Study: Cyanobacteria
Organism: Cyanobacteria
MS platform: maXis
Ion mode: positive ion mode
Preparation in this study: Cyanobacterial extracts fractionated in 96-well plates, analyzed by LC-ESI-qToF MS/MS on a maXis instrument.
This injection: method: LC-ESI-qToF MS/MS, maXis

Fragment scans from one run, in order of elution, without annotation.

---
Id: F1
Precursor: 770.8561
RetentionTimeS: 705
Mz: [158.962, 174.938, 212.206, 218.912, 223.146, 226.950, 227.757, 292.966, 294.938, 362.924, 364.941, 430.914, 440.466, 465.228, 498.896, 499.899, 566.886, 634.874, 636.950, 702.858, 703.884, 708.525]
i: [503, 73, 86, 68, 72, 1000, 73, 106, 130, 197, 86, 489, 77, 78, 433, 112, 282, 182, 72, 85, 93, 70]

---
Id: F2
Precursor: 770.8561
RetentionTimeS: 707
Mz: [123.982, 158.123, 158.963, 158.985, 226.952, 294.938, 298.852, 301.214, 362.928, 363.925, 376.239, 401.256, 430.912, 498.899, 499.028, 500.893, 566.886, 568.903, 634.874, 699.060, 702.858, 770.854]
i: [87, 103, 177, 99, 1000, 160, 67, 79, 244, 113, 70, 77, 436, 305, 67, 84, 249, 69, 300, 69, 67, 120]

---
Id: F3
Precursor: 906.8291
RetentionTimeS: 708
Mz: [158.963, 226.951, 362.925, 430.914, 498.895, 503.242, 521.244, 538.253, 539.267, 547.251, 565.245, 566.249, 566.886, 574.286, 575.270, 625.264, 634.870, 635.879, 702.854, 770.854, 903.554, 904.562]
i: [116, 1000, 457, 274, 203, 118, 122, 272, 192, 115, 329, 139, 244, 109, 113, 237, 325, 115, 434, 255, 383, 451]

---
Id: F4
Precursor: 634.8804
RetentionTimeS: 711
Mz: [158.961, 218.927, 226.951, 227.958, 235.130, 294.935, 358.239, 362.926, 363.930, 364.930, 376.244, 377.248, 378.244, 430.913, 431.911, 482.536, 498.898, 510.554, 566.890, 631.490, 632.484, 634.872]
i: [99, 30, 574, 32, 38, 104, 43, 588, 59, 35, 1000, 284, 42, 581, 63, 31, 166, 27, 50, 32, 176, 33]

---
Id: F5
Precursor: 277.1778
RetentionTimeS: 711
Mz: [173.108, 206.985, 236.060, 239.878, 254.070, 256.054, 263.151, 275.139, 275.151, 275.161, 275.202, 277.176]
i: [69, 63, 88, 74, 60, 51, 60, 90, 63, 107, 97, 1000]

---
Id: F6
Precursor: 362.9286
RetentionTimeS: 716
Mz: [90.975, 91.053, 156.987, 158.964, 159.963, 224.028, 226.816, 226.950, 227.953, 228.961, 246.124, 252.877, 287.309, 295.097, 320.291, 346.243, 360.232, 360.320, 360.354, 361.150, 361.241, 361.328]
i: [56, 25, 26, 683, 28, 27, 25, 1000, 34, 32, 27, 27, 32, 28, 29, 26, 33, 59, 25, 27, 44, 33]

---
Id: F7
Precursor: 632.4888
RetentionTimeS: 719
Mz: [159.040, 201.056, 227.061, 228.065, 229.065, 295.079, 363.101, 363.177, 364.107, 376.428, 377.431, 378.430, 410.007, 421.498, 422.505, 431.123, 432.121, 499.143, 567.164, 568.162, 629.785, 630.789]
i: [177, 46, 709, 57, 41, 155, 1000, 44, 101, 412, 69, 56, 44, 57, 53, 711, 55, 169, 118, 62, 92, 117]

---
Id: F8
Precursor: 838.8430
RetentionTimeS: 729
Mz: [159.040, 227.061, 228.066, 291.334, 295.083, 363.101, 365.112, 398.273, 431.120, 433.129, 437.405, 465.452, 469.202, 499.139, 522.144, 567.160, 568.166, 635.180, 703.200, 704.211, 705.210, 771.227]
i: [249, 1000, 103, 71, 85, 306, 58, 72, 446, 61, 50, 54, 51, 178, 51, 600, 86, 300, 736, 95, 129, 142]

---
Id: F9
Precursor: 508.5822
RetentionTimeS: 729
Mz: [217.010, 227.059, 303.131, 352.203, 367.070, 380.094, 441.503, 454.651, 505.610, 506.779]
i: [717, 450, 1000, 817, 617, 634, 550, 617, 667, 550]

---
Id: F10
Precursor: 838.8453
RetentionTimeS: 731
Mz: [146.150, 159.001, 159.024, 226.977, 227.006, 228.016, 235.182, 291.267, 295.009, 363.015, 420.368, 431.020, 499.026, 551.653, 564.117, 567.022, 568.037, 585.612, 606.503, 635.026, 703.030, 771.029]
i: [64, 211, 88, 74, 1000, 105, 61, 113, 103, 413, 67, 363, 102, 71, 64, 351, 71, 74, 61, 123, 191, 208]

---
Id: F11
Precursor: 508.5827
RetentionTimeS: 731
Mz: [135.038, 159.002, 227.002, 228.005, 256.321, 284.355, 314.877, 379.100, 381.374, 400.417, 464.673, 471.447, 494.725, 504.075, 505.435, 506.441, 506.658]
i: [388, 269, 269, 336, 1000, 776, 410, 261, 306, 269, 343, 298, 321, 306, 276, 254, 448]

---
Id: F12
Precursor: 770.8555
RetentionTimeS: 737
Mz: [119.063, 159.003, 160.009, 227.009, 228.010, 263.185, 295.015, 363.015, 365.031, 431.022, 453.439, 499.026, 501.042, 517.435, 558.683, 567.030, 607.557, 635.030, 703.053, 704.836, 767.560, 769.003]
i: [52, 296, 59, 1000, 56, 55, 83, 264, 88, 340, 62, 295, 54, 56, 62, 302, 55, 238, 227, 69, 66, 80]

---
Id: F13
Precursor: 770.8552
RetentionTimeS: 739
Mz: [159.000, 160.007, 227.007, 228.006, 229.014, 278.247, 295.113, 301.285, 348.014, 363.017, 364.013, 365.016, 405.451, 431.018, 499.020, 567.022, 628.074, 635.022, 703.036, 738.484, 767.768, 768.805]
i: [355, 104, 1000, 71, 79, 76, 103, 69, 84, 372, 69, 162, 71, 783, 448, 222, 83, 173, 141, 69, 77, 106]

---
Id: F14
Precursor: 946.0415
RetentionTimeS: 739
Mz: [159.001, 201.002, 227.009, 337.015, 343.311, 352.903, 363.015, 431.017, 462.536, 468.693, 472.926, 495.668, 499.031, 561.349, 568.037, 647.670, 675.431, 783.244, 876.516, 912.995, 942.733, 943.796]
i: [409, 372, 1000, 328, 314, 343, 869, 453, 328, 438, 321, 285, 394, 307, 372, 314, 314, 292, 343, 358, 314, 584]

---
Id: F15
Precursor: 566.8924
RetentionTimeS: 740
Mz: [135.084, 159.002, 227.007, 228.013, 244.005, 293.035, 295.009, 296.010, 310.993, 363.015, 364.018, 426.150, 431.019, 432.020, 433.020, 499.025, 510.694, 548.705, 550.709, 563.450, 563.507, 563.740]
i: [38, 240, 1000, 42, 33, 38, 351, 34, 36, 779, 51, 35, 539, 124, 52, 36, 34, 34, 49, 49, 35, 41]

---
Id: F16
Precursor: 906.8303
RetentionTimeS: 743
Mz: [227.007, 363.019, 431.022, 499.023, 520.380, 537.360, 555.376, 567.029, 568.034, 587.408, 606.428, 607.441, 613.399, 614.405, 631.411, 632.416, 635.039, 703.040, 771.044, 839.050, 903.790, 904.795]
i: [400, 333, 214, 83, 74, 167, 178, 79, 61, 96, 66, 70, 180, 73, 1000, 303, 87, 103, 472, 242, 442, 439]

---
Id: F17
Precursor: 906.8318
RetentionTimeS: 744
Mz: [227.008, 363.017, 431.024, 499.034, 520.377, 537.356, 555.373, 575.405, 581.353, 587.406, 588.416, 607.436, 613.392, 631.411, 632.415, 633.413, 635.034, 703.041, 771.044, 839.052, 903.787, 904.789]
i: [180, 192, 180, 68, 59, 106, 215, 66, 117, 63, 75, 82, 219, 1000, 307, 58, 182, 114, 217, 76, 394, 260]

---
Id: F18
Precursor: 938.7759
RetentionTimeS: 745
Mz: [142.091, 159.002, 200.996, 227.008, 269.013, 295.009, 363.014, 431.025, 480.379, 499.013, 500.319, 523.730, 536.365, 567.034, 591.391, 633.058, 635.040, 636.057, 638.142, 771.034, 803.012, 903.322]
i: [86, 128, 91, 1000, 90, 112, 194, 126, 93, 105, 95, 95, 88, 173, 91, 86, 105, 88, 95, 107, 105, 84]

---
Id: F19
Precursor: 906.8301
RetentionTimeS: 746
Mz: [226.951, 362.928, 430.917, 511.245, 520.247, 537.226, 538.231, 555.235, 556.240, 566.889, 581.215, 582.216, 587.263, 613.242, 614.246, 631.250, 632.257, 634.875, 702.862, 770.847, 903.560, 904.559]
i: [625, 123, 83, 139, 119, 631, 144, 469, 183, 72, 356, 139, 312, 313, 117, 1000, 344, 241, 81, 100, 115, 172]

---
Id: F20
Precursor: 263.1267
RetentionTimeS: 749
Mz: [59.959, 205.153, 229.850, 239.847, 242.893, 252.870, 261.027, 261.131, 261.186, 263.125]
i: [62, 62, 50, 62, 70, 74, 52, 648, 50, 1000]

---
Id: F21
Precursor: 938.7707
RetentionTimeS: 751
Mz: [158.964, 165.091, 226.951, 242.929, 294.931, 362.924, 364.924, 430.914, 465.229, 498.900, 499.915, 522.583, 566.892, 574.545, 592.265, 609.270, 634.874, 660.835, 702.874, 802.776, 872.824, 936.576]
i: [140, 112, 1000, 101, 101, 307, 114, 217, 116, 290, 103, 99, 342, 99, 175, 110, 265, 103, 105, 138, 101, 103]

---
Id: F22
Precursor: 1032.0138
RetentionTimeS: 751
Mz: [158.115, 158.136, 226.950, 228.949, 338.268, 339.273, 419.980, 447.024, 466.534, 467.536, 468.548, 494.566, 495.567, 498.906, 509.566, 522.603, 523.407, 659.163, 787.935, 848.993, 935.791, 999.742]
i: [91, 83, 602, 89, 591, 132, 85, 101, 1000, 400, 107, 380, 208, 87, 145, 85, 82, 87, 89, 100, 94, 91]
